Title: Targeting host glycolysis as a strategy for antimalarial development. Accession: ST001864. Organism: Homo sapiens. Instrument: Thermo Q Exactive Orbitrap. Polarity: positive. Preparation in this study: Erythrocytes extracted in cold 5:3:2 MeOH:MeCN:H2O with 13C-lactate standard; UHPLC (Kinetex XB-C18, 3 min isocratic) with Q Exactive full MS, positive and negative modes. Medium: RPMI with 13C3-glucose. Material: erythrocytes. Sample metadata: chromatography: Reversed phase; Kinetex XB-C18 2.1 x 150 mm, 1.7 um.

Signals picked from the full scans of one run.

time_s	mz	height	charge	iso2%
68	846.628	3.5e5	-	-
68	514.780	3.5e5	-	-
68	216.015	3.4e5	-	-
68	126.921	3.3e5	-	-
68	284.137	3.2e5	-	-
68	227.116	3.0e5	-	-
69	466.967	4.8e6	-	-
69	450.992	4.2e6	-	-
69	236.080	3.0e6	-	-
69	534.954	2.4e6	-	-
69	482.940	1.8e6	-	-
69	357.249	1.8e6	1	-
69	435.019	1.5e6	-	-
69	84.912	1.3e6	-	-
69	213.075	1.2e6	-	-
69	468.964	1.1e6	-	-
69	255.136	9.2e5	-	-
69	197.101	4.1e5	-	-
69	246.181	3.2e5	-	-
69	220.106	3.1e5	-	-
69	277.062	3.8e8	1	9
69	315.018	6.6e7	1	17
69	299.044	4.7e7	1	10
69	104.108	2.2e7	1	-
69	383.005	8.4e6	-	-
69	398.979	8.3e6	-	-
69	283.070	8.0e6	1	-
69	591.072	5.0e6	-	-
69	367.031	3.9e6	-	-
69	400.977	1.9e6	-	-
69	281.056	1.3e6	-	-
69	208.973	7.8e5	-	-
69	69.265	7.0e5	-	-
69	265.112	6.9e5	-	-
69	198.124	6.6e5	-	-
69	395.206	2.9e5	-	-
70	239.106	6.3e8	1	4
70	261.088	1.3e8	1	4
70	477.205	1.0e8	1	8
70	385.175	2.2e7	1	-
70	515.161	2.2e7	1	15
70	499.187	1.3e7	1	-
70	175.119	1.2e7	1	-
70	185.032	8.0e6	-	-
70	296.066	5.6e6	-	-
70	575.099	5.2e6	-	-
70	537.143	4.1e6	-	-
70	240.104	3.8e6	-	-
70	179.129	3.4e6	2	-
70	317.115	3.3e6	1	-
70	553.116	3.0e6	-	-
70	559.125	2.6e6	-	-
70	222.988	2.5e6	-	-
70	371.159	2.3e6	-	-
70	407.157	2.0e6	-	-
70	207.014	2.0e6	-	-
70	200.068	1.8e6	-	-
70	521.169	1.4e6	-	-
70	185.129	1.3e6	-	-
70	184.095	1.2e6	-	-
70	301.141	1.1e6	-	-
70	371.196	1.1e6	-	-
70	99.093	8.4e5	-	-
70	171.017	7.4e5	-	-
70	152.038	6.7e5	-	-
70	530.116	6.3e5	-	-
70	191.040	6.1e5	-	-
70	233.078	4.6e5	-	-
70	192.999	4.5e5	-	-
70	298.064	4.0e5	-	-
70	295.026	3.8e5	-	-
70	369.250	3.6e5	-	-
70	224.987	3.4e5	-	-
70	167.022	3.2e5	-	-
71	147.076	6.7e7	1	-
71	130.050	4.5e7	1	-
71	162.113	3.3e7	1	-
71	79.022	2.2e7	-	-
71	90.056	1.3e7	-	-
71	120.066	8.5e6	-	-
71	84.045	6.0e6	-	-
71	169.058	5.7e6	-	-
71	133.061	5.6e6	-	-
71	176.103	5.1e6	-	-
71	106.050	4.4e6	-	-
71	159.077	4.4e6	-	-
71	258.110	2.8e6	-	-
71	76.040	2.4e6	-	-
71	280.092	2.0e6	-	-
71	214.059	1.9e6	-	-
71	101.072	1.6e6	-	-
71	151.048	1.0e6	-	-
71	184.074	9.7e5	-	-
71	155.043	8.1e5	-	-
71	76.077	6.9e5	-	-
71	87.056	6.6e5	-	-
71	88.040	6.1e5	-	-
71	152.032	6.1e5	-	-
71	223.634	5.2e5	-	-
71	293.026	4.0e5	-	-
71	88.077	2.9e5	-	-
71	118.087	1.8e8	1	-
71	206.063	5.5e7	1	-
71	203.053	5.0e7	1	-
71	156.042	4.8e7	1	-
71	222.037	3.1e7	-	-
71	219.027	2.8e7	1	7
71	140.068	2.3e7	1	-
71	129.066	1.4e7	-	-
71	74.061	7.2e6	-	-
71	114.067	4.2e6	-	-
71	389.136	2.8e6	-	-
71	149.024	2.7e6	-	-
71	242.642	2.2e6	2	-
71	224.035	2.2e6	-	-
71	113.108	1.8e6	-	-
71	230.114	1.7e6	-	-
71	138.055	1.6e6	-	-
71	104.071	1.4e6	-	-
71	279.048	1.3e6	-	-
71	279.159	1.2e6	-	-
71	126.022	1.1e6	-	-
71	85.029	9.0e5	-	-
71	163.978	7.8e5	-	-
71	86.061	7.8e5	-	-
71	229.088	6.6e5	-	-
71	114.055	5.4e5	-	-
71	198.053	4.6e5	-	-
72	132.077	4.8e8	1	-
72	116.071	6.1e7	1	-
72	146.118	1.8e7	1	-
72	81.018	1.4e7	-	-
72	170.033	8.0e6	-	-
72	133.074	5.3e6	-	-
72	70.066	4.4e6	-	-
72	257.147	3.5e6	-	-
72	293.063	2.6e6	-	-
72	154.059	2.4e6	-	-
72	249.156	2.3e6	-	-
72	244.079	2.2e6	-	-
72	136.048	1.7e6	-	-
72	422.106	1.3e6	-	-
72	191.103	6.7e5	-	-
72	152.022	6.3e5	-	-
72	204.123	3.4e7	1	-
72	160.133	1.7e7	1	-
72	144.102	1.7e7	1	-
72	182.058	7.3e6	-	-
72	192.160	5.0e6	1	-
72	260.053	2.9e6	-	-
72	186.113	2.4e6	-	-
72	370.176	1.9e6	-	-
72	214.141	1.3e6	-	-
72	188.128	1.2e6	-	-
72	172.133	1.0e6	-	-
72	175.108	9.3e5	-	-
72	176.128	6.2e5	-	-
72	242.079	4.4e5	-	-
73	132.102	2.7e8	1	-
73	101.004	1.3e8	1	5
73	86.097	8.2e7	1	-
73	123.056	4.9e7	1	-
73	182.081	2.9e7	1	6
73	150.058	2.5e7	1	-
73	116.977	1.9e7	1	8
73	241.155	1.5e7	1	-
73	230.096	1.4e7	1	-
73	72.082	1.4e7	-	-
73	120.081	1.2e7	1	-
73	136.076	1.2e7	-	-
73	218.139	8.8e6	-	-
73	229.155	8.6e6	1	-
73	165.055	7.5e6	-	-
73	375.224	5.9e6	-	-
73	210.116	5.7e6	-	-
73	133.032	5.7e6	-	-
73	714.727	4.3e6	-	-
73	366.346	4.1e6	-	-
73	137.046	4.0e6	-	-
73	366.012	3.7e6	2	-
73	779.519	3.6e6	-	-
73	300.278	3.1e6	2	-
73	205.119	3.0e6	-	-
73	268.052	3.0e6	-	-
73	249.243	2.8e6	2	-
73	134.027	2.7e6	-	-
73	153.139	2.7e6	-	-
73	104.053	2.7e6	-	-
73	714.559	2.5e6	3	-
73	439.414	2.5e6	-	-
73	147.044	2.4e6	-	-
73	249.494	2.4e6	-	-
73	262.129	2.2e6	-	-
73	445.013	2.1e6	-	-
73	857.669	2.1e6	-	-
73	246.091	2.1e6	-	-
73	186.106	2.0e6	-	-
73	779.336	1.9e6	-	-
73	468.195	1.7e6	-	-
73	262.165	1.6e6	-	-
73	779.791	1.6e6	-	-
73	715.060	1.5e6	-	-
73	364.087	1.4e6	-	-
73	142.030	1.2e6	-	-
73	102.003	1.1e6	-	-
73	215.139	1.1e6	-	-
73	174.149	9.8e5	-	-
73	291.271	9.8e5	-	-
73	366.680	9.5e5	-	-
73	291.471	9.0e5	-	-
73	133.099	8.9e5	-	-
73	857.168	8.8e5	-	-
73	194.118	8.6e5	-	-
73	464.767	7.4e5	-	-
73	189.123	7.1e5	-	-
73	247.129	7.0e5	-	-
73	548.764	5.2e5	-	-
73	149.526	4.6e5	-	-
74	166.086	1.3e7	1	-
74	179.017	9.9e6	1	12
74	366.179	6.2e6	3	-
74	444.812	4.4e6	-	-
74	439.213	4.2e6	-	-
74	714.643	3.6e6	-	-
74	779.610	3.5e6	-	-
74	779.701	3.4e6	-	-
74	857.470	3.0e6	-	-
74	779.429	2.8e6	-	-
74	857.369	2.3e6	-	-
74	857.269	2.2e6	2	-
74	857.570	2.1e6	-	-
74	120.048	1.9e6	-	-
74	779.883	1.8e6	-	-
74	714.476	1.8e6	3	-
74	444.612	1.5e6	-	-
74	445.213	1.1e6	-	-
74	319.305	9.6e5	-	-
74	157.041	9.5e5	-	-
74	368.590	9.3e5	-	-
74	445.414	5.3e5	-	-
74	157.044	5.2e5	-	-
74	319.906	4.1e5	-	-
74	79.022	3.8e9	-	-
74	137.503	5.8e5	-	-
74	370.031	4.8e5	-	-
75	144.988	1.2e7	-	-
75	225.030	1.2e6	-	-
75	225.010	1.0e6	-	-
75	168.020	6.0e5	-	-
75	219.973	4.2e5	-	-
75	192.962	4.0e5	-	-
76	81.018	2.0e8	-	-
76	414.215	1.8e7	1	7
76	398.241	5.4e6	1	-
76	146.060	7.5e5	-	-
76	213.142	7.5e5	-	-
76	194.962	3.6e5	-	-
76	157.035	2.0e8	1	9
76	188.071	1.0e7	1	-
76	205.097	5.8e6	1	-
76	789.467	4.0e6	1	17
76	377.263	2.7e6	-	-
76	773.493	1.4e6	1	-
76	285.100	1.2e6	-	-
76	83.017	9.0e5	-	-
76	386.159	7.8e5	-	-
76	315.006	4.8e5	-	-
76	203.223	4.3e5	-	-
76	454.273	4.2e5	-	-
77	248.148	7.1e5	-	-
77	240.556	6.4e5	-	-
77	217.105	3.6e5	-	-
77	242.061	3.4e5	-	-
77	132.081	3.3e5	-	-
77	79.022	4.1e9	1	-
77	390.010	2.2e6	1	-
77	271.974	1.3e6	-	-
77	193.961	8.5e5	-	-
77	189.531	8.4e5	-	-
77	191.954	7.4e5	-	-
77	167.499	6.5e5	-	-
77	74.097	3.8e5	-	-
78	176.009	3.1e6	-	-
78	393.020	2.1e6	-	-
78	269.968	1.4e6	-	-
78	188.026	9.1e5	-	-
78	523.312	7.2e5	-	-
78	186.944	6.4e5	-	-
78	311.996	4.9e5	-	-
78	378.266	4.0e5	-	-
78	176.989	3.8e5	-	-
79	148.060	3.8e7	1	1
79	80.021	3.4e7	1	16
79	376.259	1.0e7	-	-
79	247.144	4.5e6	-	-
79	393.286	4.5e6	1	-
79	473.120	2.8e6	1	-
79	102.055	2.3e6	-	-
79	138.018	1.2e6	-	-
79	129.013	1.2e6	-	-
79	157.030	9.5e5	-	-
79	261.110	6.2e5	-	-
79	145.488	6.1e5	-	-
79	147.005	5.5e5	-	-
79	130.159	4.7e5	-	-
79	144.081	4.4e5	-	-
79	511.075	4.3e5	-	-
79	134.045	4.9e7	1	1
79	88.040	6.4e6	-	-
79	116.035	3.9e6	-	-
79	79.015	3.3e6	-	-
79	74.025	2.2e6	-	-
79	145.986	1.5e6	-	-
79	213.963	1.4e6	-	-
79	252.108	1.2e6	-	-
79	144.489	1.1e6	-	-
79	509.297	1.0e6	1	-
79	78.014	7.2e5	-	-
79	212.059	6.9e5	-	-
79	112.051	6.3e5	-	-
79	164.967	6.0e5	-	-
79	165.501	5.7e5	-	-
79	246.614	5.3e5	-	-
79	431.073	5.0e5	-	-
79	161.027	4.8e5	-	-
79	421.317	4.4e5	-	-
79	209.957	4.3e5	-	-
80	79.029	2.8e6	-	-
80	427.095	2.4e6	1	-
80	166.501	1.3e6	-	-
80	143.990	7.3e5	-	-
80	176.975	6.0e5	-	-
80	126.494	5.7e5	-	-
80	217.044	4.6e5	-	-
80	158.513	3.9e5	-	-
80	154.990	3.5e5	-	-
81	160.497	2.1e6	-	-
81	342.984	1.0e6	-	-
81	228.965	7.3e5	-	-
81	267.978	4.5e5	-	-
81	230.966	4.1e5	-	-
81	146.986	3.0e6	-	-
81	225.951	3.9e5	-	-
81	146.490	3.1e5	-	-
82	79.022	4.0e9	-	-
82	81.018	1.9e8	-	-
82	137.002	1.6e7	-	-
82	132.102	8.7e6	-	-
82	287.978	5.0e6	1	9
82	145.988	4.9e6	-	-
82	167.487	4.4e6	-	-
82	146.007	4.1e6	-	-
82	158.035	3.4e6	-	-
82	138.000	2.6e6	-	-
82	184.995	1.6e6	-	-
82	259.983	1.3e6	-	-
82	191.978	8.8e5	-	-
82	185.993	8.2e5	-	-
82	155.991	7.7e5	-	-
82	168.485	7.6e5	-	-
82	215.958	7.5e5	-	-
82	105.982	5.8e5	-	-
82	147.984	4.6e5	-	-
82	146.487	3.7e5	-	-
82	150.951	3.4e6	-	-
82	157.515	1.7e6	-	-
82	154.993	1.2e6	-	-
82	97.995	1.2e6	-	-
82	154.487	7.7e5	-	-
82	177.007	6.9e5	-	-
82	145.490	6.3e5	-	-
82	140.010	5.1e5	-	-
82	219.010	4.3e5	-	-
82	233.079	4.0e5	-	-
82	181.970	3.6e5	-	-
83	137.504	9.6e5	-	-
83	134.956	5.2e5	-	-
83	204.000	4.2e5	-	-
83	263.954	3.7e5	-	-
84	256.960	5.9e6	1	40
84	209.964	3.4e6	-	-
84	65.994	1.2e6	-	-
84	255.963	6.5e5	-	-
84	319.001	6.3e5	-	-
84	264.968	4.5e5	-	-
84	197.946	3.8e5	-	-
84	137.476	3.5e5	-	-
84	212.955	3.2e5	-	-
84	230.960	3.2e5	-	-
84	273.963	6.1e6	-	-
84	240.987	4.9e6	1	12
84	301.957	3.5e6	1	-
84	153.489	2.5e6	-	-
84	162.974	1.9e6	-	-
84	178.946	1.7e6	-	-
84	260.956	1.3e6	-	-
84	275.958	1.1e6	-	-
84	118.508	8.1e5	-	-
84	180.984	6.4e5	-	-
84	168.962	5.7e5	-	-
